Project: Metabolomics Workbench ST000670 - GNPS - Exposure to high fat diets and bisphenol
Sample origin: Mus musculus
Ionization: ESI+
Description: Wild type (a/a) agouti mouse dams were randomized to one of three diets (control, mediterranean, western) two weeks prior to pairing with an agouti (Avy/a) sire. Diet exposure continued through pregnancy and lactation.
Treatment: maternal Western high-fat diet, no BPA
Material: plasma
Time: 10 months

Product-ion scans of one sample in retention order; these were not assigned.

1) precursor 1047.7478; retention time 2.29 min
1047.733 999
656.166 144
894.395 122
524.369 96
818.556 30
184.072 20
546.352 11
594.167 11
547.355 9
521.140 8
506.358 6
626.159 5

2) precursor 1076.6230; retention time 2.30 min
1047.730 999
546.351 978
1076.615 371
524.370 124
487.277 49

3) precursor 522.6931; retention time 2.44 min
184.072 999
504.344 161
104.107 118
477.225 76
506.357 60
495.254 48
125.002 27
339.287 24
308.971 23
185.073 22
477.246 21

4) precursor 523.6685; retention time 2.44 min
184.073 999
506.359 417
104.108 218
124.999 59
341.304 58
86.097 36
258.109 28
447.285 25

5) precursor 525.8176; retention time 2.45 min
184.073 999
507.362 322
185.076 231
104.108 169
124.999 70
508.365 46
342.307 43
105.110 43
86.097 37
186.076 25
523.698 25

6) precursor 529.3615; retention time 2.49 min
496.419 999
283.174 639
479.393 194
470.302 187
496.338 179
184.072 66
177.111 64
133.085 60
239.148 41
341.305 36
426.278 33
195.120 24
478.329 21

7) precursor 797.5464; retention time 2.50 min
543.345 999
546.351 744
524.371 614
547.356 378
525.372 319
487.278 136
797.539 128
543.848 105
506.360 71
513.809 63
488.282 54
184.073 54
104.107 43
507.363 27

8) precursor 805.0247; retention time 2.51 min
805.026 999
543.344 521
797.540 178
543.846 80
104.107 67
524.371 44
506.357 44
798.036 33
513.808 30
546.352 29
487.278 21
522.321 21
547.353 19
797.038 18

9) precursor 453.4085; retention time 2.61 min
239.148 999
413.324 847
240.151 720
436.370 667
133.085 321
89.060 164
134.089 117
177.112 81
151.096 41
178.115 37
195.123 32
90.064 30
196.126 22

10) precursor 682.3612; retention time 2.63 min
682.361 999
637.304 191
659.286 123
581.241 94
525.178 20
680.175 7
393.085 5

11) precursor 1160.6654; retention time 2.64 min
524.370 999
695.356 174
1160.665 161

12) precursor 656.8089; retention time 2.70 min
639.311 999
637.304 432
583.248 370
640.314 269
581.241 148
582.245 91
584.251 84
538.386 81
527.185 80
638.307 70
654.332 52
526.182 38
525.179 33
656.810 24
